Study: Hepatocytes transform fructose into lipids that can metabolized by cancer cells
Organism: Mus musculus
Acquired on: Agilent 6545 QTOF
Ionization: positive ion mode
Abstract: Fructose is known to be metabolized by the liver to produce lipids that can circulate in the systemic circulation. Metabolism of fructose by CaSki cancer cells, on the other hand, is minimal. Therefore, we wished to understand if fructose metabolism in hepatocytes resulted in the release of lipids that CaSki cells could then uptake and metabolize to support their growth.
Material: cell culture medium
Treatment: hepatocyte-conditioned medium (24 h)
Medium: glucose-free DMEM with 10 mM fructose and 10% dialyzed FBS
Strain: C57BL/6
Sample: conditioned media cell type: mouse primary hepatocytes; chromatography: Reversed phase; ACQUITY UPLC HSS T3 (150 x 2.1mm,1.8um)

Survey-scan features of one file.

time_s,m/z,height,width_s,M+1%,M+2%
127,788.5,4.0e2,13,-,-
128,247.2,4.6e2,3,-,-
128,804.5,3.4e2,14,-,-
130,832.5,3.8e2,10,-,-
131,514.4,4.4e2,7,-,-
132,744.5,5.2e2,13,-,-
132,566.8,4.2e2,10,-,-
132,1452.7,3.1e2,15,-,-
132,214.9,2.9e2,5,-,-
132,892.5,2.6e2,3,-,-
132,412.9,4.6e2,9,-,-
132,656.4,4.2e2,10,-,-
133,880.8,3.3e2,15,-,-
133,588.8,3.1e2,9,-,-
134,390.9,3.6e2,12,-,-
134,848.5,3.2e2,9,-,-
135,502.3,4.5e2,7,-,-
136,700.4,5.1e2,13,-,-
136,559.4,4.5e2,8,-,-
137,612.4,2.9e2,7,-,-
137,1452.7,2.8e2,3,-,-
137,415.2,4.3e2,7,-,-
138,804.5,3.5e2,7,-,-
138,764.8,3.1e2,4,-,-
139,1254.7,3.0e2,12,-,-
140,499.3,4.4e2,9,-,-
141,254.3,4.1e2,6,-,-
142,242.9,3.9e2,48,-,-
142,267.2,3.6e2,7,-,-
143,256.3,5.3e2,22,-,-
144,227.3,4.4e2,7,-,-
146,484.0,3.3e2,5,-,-
146,704.9,4.8e2,160,-,-
147,331.1,5.4e2,6,-,-
147,445.6,2.8e2,4,-,-
148,1078.8,5.5e2,124,-,-
148,431.2,4.9e2,6,-,-
149,357.3,5.3e2,7,-,-
149,1320.7,5.2e2,288,-,-
149,412.9,3.3e2,15,-,-
149,764.8,2.9e2,8,-,-
149,489.3,5.0e2,6,-,-
150,390.9,3.4e2,4,-,-
150,760.5,4.2e2,9,-,-
151,393.8,4.8e2,8,-,-
151,1452.7,3.3e2,6,-,-
151,297.2,4.2e2,16,-,-
153,323.1,3.9e2,5,-,-
153,588.8,3.8e2,17,-,-
154,251.2,4.3e2,6,-,-
154,251.1,4.1e2,5,-,-
156,334.3,5.4e2,8,-,-
156,186.2,5.1e2,6,-,-
156,473.4,4.7e2,10,-,-
157,295.2,4.2e2,9,-,-
158,214.9,3.4e2,2,-,-
158,716.4,2.9e2,5,-,-
161,230.2,4.2e2,6,-,-
161,1254.7,3.1e2,6,-,-
163,390.9,4.2e2,30,-,-
164,792.8,5.4e2,45,-,-
164,848.5,3.3e2,9,-,-
165,1474.7,4.6e2,141,-,-
165,990.7,2.3e2,6,-,-
165,600.4,4.6e2,6,-,-
165,471.3,3.2e2,4,-,-
166,219.1,4.1e2,7,-,-
166,1452.7,3.0e2,12,-,-
167,1518.6,3.0e2,2,-,-
167,1254.7,3.2e2,7,-,-
168,328.1,4.2e2,5,-,-
169,370.2,3.2e2,6,-,-
169,786.8,2.9e2,5,-,-
170,804.5,3.8e2,13,-,-
170,270.3,3.3e2,2,-,-
170,566.8,3.2e2,3,-,-
171,251.1,4.8e2,6,-,-
171,410.2,3.6e2,4,-,-
172,302.3,5.1e2,9,-,-
173,295.2,4.6e2,12,-,-
173,880.8,2.4e2,4,-,-
173,716.4,2.8e2,10,-,-
175,1254.7,2.6e2,4,-,-
175,277.2,3.7e2,3,-,-
175,764.8,3.3e2,8,-,-
176,1452.7,2.4e2,4,-,-
177,522.2,4.9e2,8,-,-
177,606.3,4.0e2,8,-,-
177,588.8,3.6e2,23,-,-
178,760.5,3.6e2,15,-,-
180,488.4,3.5e2,11,-,-
180,529.4,3.0e2,7,-,-
182,200.2,3.1e2,4,-,-
182,609.4,3.1e2,6,-,-
183,804.5,3.3e2,8,-,-
183,1254.7,2.7e2,10,-,-
184,258.3,4.2e2,9,-,-
184,566.8,3.6e2,4,-,-
184,521.3,3.4e2,2,-,-
185,587.4,3.8e2,8,-,-
185,219.2,5.2e2,3,-,-
186,1452.7,2.6e2,6,-,-
186,500.3,4.7e2,9,-,-
186,399.2,3.9e2,7,-,-
187,543.8,3.3e2,5,-,-
188,543.3,4.6e2,9,-,-
188,277.2,3.2e2,9,-,-
188,640.4,5.0e2,6,-,-
188,521.3,4.4e2,10,-,-
189,1496.6,4.3e2,138,-,-
189,295.2,2.9e2,6,-,-
189,371.3,4.7e2,7,-,-
189,588.8,3.5e2,6,-,-
189,980.6,3.3e2,8,-,-
190,499.3,3.7e2,11,-,-
192,936.6,3.9e2,13,-,-
192,331.2,3.4e2,3,-,-
193,390.9,3.0e2,9,-,-
194,716.4,2.6e2,3,-,-
195,1452.7,2.8e2,5,-,-
196,1342.7,3.2e2,7,-,-
198,529.4,3.9e2,20,-,-
200,849.5,3.9e2,7,-,-
200,487.4,3.4e2,3,-,-
200,610.8,2.6e2,6,-,-
201,880.8,2.8e2,13,-,-
201,566.8,2.6e2,3,-,-
201,792.7,4.1e2,5,-,-
202,258.3,4.9e2,8,-,-
202,1166.7,2.5e2,6,-,-
203,805.5,3.8e2,10,-,-
204,287.3,3.7e2,4,-,-
207,214.9,3.3e2,8,-,-
211,390.9,3.3e2,13,-,-
212,716.4,5.4e2,20,-,-
213,214.9,2.7e2,2,-,-
213,672.4,4.7e2,14,-,-
213,880.8,2.5e2,3,-,-
216,628.4,3.5e2,11,-,-
217,661.5,3.6e2,4,-,-
218,530.4,3.4e2,4,-,-
219,588.8,3.8e2,46,-,-
219,544.3,3.4e2,4,-,-
220,412.9,3.7e2,25,-,-
221,253.2,4.3e2,13,-,-
221,502.4,4.0e2,16,-,-
222,226.3,4.0e2,6,-,-
223,1452.7,2.4e2,2,-,-
224,520.3,4.1e2,4,-,-
226,764.8,3.3e2,4,-,-
226,566.8,2.9e2,9,-,-
226,576.4,2.4e2,5,-,-
228,332.3,4.4e2,8,-,-
229,175.1,3.2e2,4,-,-
229,362.3,5.4e2,11,-,-
230,265.3,3.6e2,6,-,-
233,764.8,2.7e2,6,-,-
233,786.8,2.7e2,7,-,-
235,390.9,4.0e2,10,-,-
235,892.5,2.7e2,8,-,-
236,610.8,3.3e2,4,-,-
236,423.3,5.4e2,9,-,-
236,214.9,3.0e2,5,-,-
238,1342.7,3.0e2,7,-,-
241,760.5,3.6e2,10,-,-
241,543.3,2.7e2,4,-,-
244,764.8,3.3e2,2,-,-
244,401.3,3.6e2,6,-,-
244,786.8,3.0e2,4,-,-
245,716.4,2.6e2,6,-,-
246,422.4,3.8e2,5,-,-
247,412.9,4.1e2,23,-,-
248,534.3,4.3e2,6,-,-
248,566.8,2.8e2,6,-,-
250,447.2,4.8e2,8,-,-
253,760.5,3.3e2,13,-,-
254,298.3,3.9e2,3,-,-
256,412.9,4.2e2,8,-,-
257,232.2,5.2e2,5,-,-
257,1342.7,3.0e2,3,-,-
258,610.8,3.3e2,4,-,-
258,1496.6,3.2e2,19,-,-
259,990.7,3.2e2,16,-,-
261,814.8,2.8e2,9,-,-
261,716.4,2.8e2,5,-,-
261,588.8,3.8e2,25,-,-
261,638.8,3.0e2,3,-,-
264,848.5,3.5e2,26,-,-
264,810.6,4.6e2,10,-,-
264,1474.7,3.6e2,14,-,-
265,530.4,4.5e2,9,-,-
266,1166.7,3.6e2,8,-,-
266,484.4,3.0e2,8,-,-
267,543.4,4.4e2,4,-,-
267,214.9,4.0e2,22,-,-
269,394.3,5.1e2,9,-,-
269,354.3,4.3e2,8,-,-
269,814.8,3.0e2,2,-,-
269,572.4,3.6e2,3,-,-
270,459.5,4.3e2,9,-,-
270,638.8,3.5e2,7,-,-
270,257.3,3.2e2,2,-,-
271,688.5,3.4e2,9,-,-
272,390.9,3.1e2,10,-,-
272,595.4,3.1e2,5,-,-
275,1276.7,3.2e2,11,-,-
276,644.5,5.5e2,16,-,-
276,1166.7,3.0e2,5,-,-
276,601.5,3.1e2,8,-,-
278,655.3,5.5e2,9,-,-
278,390.9,3.8e2,18,-,-
278,383.1,3.8e2,3,-,-
278,716.4,3.3e2,11,-,-
278,456.2,2.6e2,4,-,-
279,990.7,2.9e2,4,-,-
279,892.5,3.4e2,4,-,-
280,534.3,3.1e2,6,-,-
282,1518.6,2.7e2,5,-,-
283,529.4,3.7e2,4,-,-
283,1496.6,3.3e2,3,-,-
284,704.9,4.4e2,5,-,-
284,484.4,2.9e2,4,-,-
284,572.4,3.8e2,6,-,-
285,588.8,3.7e2,10,-,-
285,638.8,4.5e2,29,-,-
285,513.4,3.9e2,6,-,-
285,528.4,3.0e2,6,-,-
286,892.5,3.1e2,8,-,-
286,1166.7,2.9e2,7,-,-
287,279.3,5.2e2,12,-,-
287,1342.7,3.7e2,6,-,-
287,786.8,2.5e2,4,-,-
290,814.8,3.8e2,25,-,-
292,1078.8,3.2e2,7,-,-
293,513.4,3.4e2,8,-,-
293,528.4,3.0e2,4,-,-
293,434.8,3.5e2,11,-,-
294,952.6,3.2e2,10,-,-
295,501.4,3.6e2,16,-,-
295,333.0,3.1e2,5,-,-
296,521.3,2.9e2,6,-,-
296,469.4,4.1e2,10,-,-
297,786.8,2.8e2,4,-,-
298,1166.7,3.0e2,6,-,-
299,563.6,4.1e2,13,-,-
299,908.6,3.8e2,14,-,-
299,616.5,3.0e2,3,-,-
301,588.8,4.1e2,24,-,-
302,284.3,4.2e2,8,-,-
302,239.2,3.5e2,9,-,-
304,390.9,3.9e2,7,-,-
304,864.5,3.7e2,25,-,-
304,257.3,3.1e2,3,-,-
304,425.4,3.0e2,3,-,-
305,610.8,3.7e2,6,-,-
305,716.4,3.5e2,18,-,-
305,936.6,2.9e2,5,-,-
306,458.3,4.6e2,10,-,-
306,286.3,4.4e2,12,-,-
307,515.4,3.7e2,16,-,-
307,1342.7,2.8e2,18,-,-
308,892.5,3.9e2,10,-,-
308,380.3,4.5e2,15,-,-
308,820.5,3.9e2,10,-,-
309,501.4,4.1e2,8,-,-
310,521.3,2.9e2,5,-,-
311,814.8,3.3e2,6,-,-
312,1496.6,2.9e2,4,-,-
313,892.5,3.7e2,16,-,-
313,936.6,2.7e2,4,-,-
314,501.4,2.7e2,3,-,-
314,644.5,3.7e2,7,-,-
315,263.2,2.8e2,3,-,-
315,257.3,3.6e2,10,-,-
315,672.4,3.2e2,6,-,-
317,702.5,3.7e2,13,-,-
319,588.8,3.7e2,6,-,-
319,600.5,3.5e2,9,-,-
321,1342.7,2.5e2,3,-,-
322,1166.7,3.1e2,4,-,-
323,390.9,3.0e2,10,-,-
323,704.9,2.7e2,4,-,-
324,786.8,3.2e2,5,-,-
325,672.4,3.2e2,2,-,-
325,572.4,3.0e2,3,-,-
325,660.5,3.1e2,4,-,-
326,501.4,2.9e2,5,-,-
327,264.9,2.5e2,6,-,-
327,515.4,4.5e2,25,-,-
328,434.8,2.7e2,4,-,-
329,556.4,4.7e2,11,-,-
330,571.5,4.2e2,15,-,-
331,615.5,3.0e2,9,-,-
331,820.5,2.9e2,4,-,-
331,902.8,2.8e2,10,-,-
331,1276.7,2.6e2,6,-,-
332,588.8,3.4e2,16,-,-
332,672.4,3.3e2,5,-,-
332,1342.7,3.1e2,12,-,-
332,864.5,2.7e2,7,-,-
332,484.4,3.3e2,5,-,-
332,565.4,3.1e2,5,-,-
333,936.6,3.2e2,5,-,-
333,610.8,3.3e2,15,-,-
334,512.4,5.2e2,12,-,-
335,527.4,4.5e2,10,-,-
336,214.9,3.4e2,7,-,-
336,1166.7,3.0e2,15,-,-
338,543.3,4.3e2,3,-,-
339,1496.6,2.8e2,6,-,-
341,412.9,5.3e2,222,-,-
342,484.4,3.4e2,4,-,-
342,936.6,2.9e2,5,-,-
343,501.4,3.5e2,16,-,-
343,588.8,3.4e2,5,-,-
344,528.4,3.7e2,47,-,-
344,556.4,3.0e2,5,-,-
344,483.4,4.4e2,18,-,-
344,424.4,3.7e2,8,-,-
344,462.8,3.5e2,14,-,-
345,672.4,3.7e2,4,-,-
345,257.3,3.6e2,2,-,-
346,527.4,3.2e2,7,-,-
348,616.5,3.8e2,16,-,-
348,214.9,3.0e2,5,-,-
348,543.3,3.0e2,9,-,-
349,864.5,2.7e2,5,-,-
350,1342.7,4.0e2,23,-,-
350,588.8,3.6e2,4,-,-
350,936.6,2.9e2,5,-,-
350,484.4,3.4e2,11,-,-
351,1166.7,4.1e2,19,-,-
351,512.4,4.1e2,6,-,-
353,716.4,4.3e2,81,-,-
353,902.8,3.4e2,9,-,-
354,515.4,3.7e2,10,-,-
355,760.5,4.8e2,344,-,-
356,952.6,3.1e2,5,-,-
356,357.4,5.2e2,15,-,-
356,468.4,4.4e2,8,-,-
356,439.4,2.6e2,5,-,-
357,434.8,3.2e2,6,-,-
357,610.8,3.8e2,14,-,-
357,214.9,3.5e2,5,-,-
358,501.4,3.7e2,22,-,-
358,864.5,3.1e2,6,-,-
358,908.6,2.9e2,7,-,-
359,440.4,3.5e2,8,-,-
359,820.5,3.2e2,5,-,-
360,936.6,3.1e2,10,-,-
360,257.3,2.8e2,5,-,-
360,786.8,2.6e2,3,-,-
361,610.8,3.9e2,35,-,-
362,434.8,4.0e2,9,-,-
362,338.4,3.5e2,9,-,-
363,321.2,3.5e2,3,-,-
364,848.5,4.8e2,307,-,-
364,424.4,4.9e2,7,-,-
365,515.4,2.9e2,9,-,-
365,616.5,2.8e2,4,-,-
366,908.6,3.3e2,6,-,-
366,952.6,2.7e2,6,-,-
369,820.5,2.5e2,7,-,-
371,484.4,4.1e2,13,-,-
371,892.5,3.6e2,59,-,-
371,455.5,3.5e2,5,-,-
371,380.3,3.2e2,7,-,-
372,616.5,3.4e2,5,-,-
372,936.6,3.0e2,9,-,-
372,1342.7,3.3e2,7,-,-
373,264.9,3.1e2,3,-,-
374,528.9,4.0e2,5,-,-
374,377.3,3.5e2,26,-,-
376,298.3,4.0e2,6,-,-
376,952.6,3.3e2,6,-,-
377,319.3,3.6e2,9,-,-
377,572.4,3.5e2,22,-,-
378,805.5,3.1e2,4,-,-
378,588.8,3.6e2,39,-,-
379,658.5,4.1e2,13,-,-
379,776.5,3.8e2,2,-,-
379,820.5,3.8e2,18,-,-
380,908.6,3.5e2,9,-,-
380,528.4,3.3e2,7,-,-
380,864.5,3.2e2,14,-,-
380,321.2,2.8e2,6,-,-
381,462.8,3.5e2,22,-,-
381,489.2,3.7e2,4,-,-
381,1342.7,2.8e2,3,-,-
381,501.4,2.7e2,4,-,-
382,257.3,3.6e2,10,-,-
382,591.3,3.5e2,5,-,-
383,506.2,2.7e2,3,-,-
384,430.4,2.8e2,3,-,-
385,672.4,2.6e2,3,-,-
387,528.4,4.2e2,12,-,-
388,515.4,3.4e2,4,-,-
389,440.4,3.2e2,5,-,-
389,440.4,3.0e2,5,-,-
390,374.3,4.1e2,4,-,-
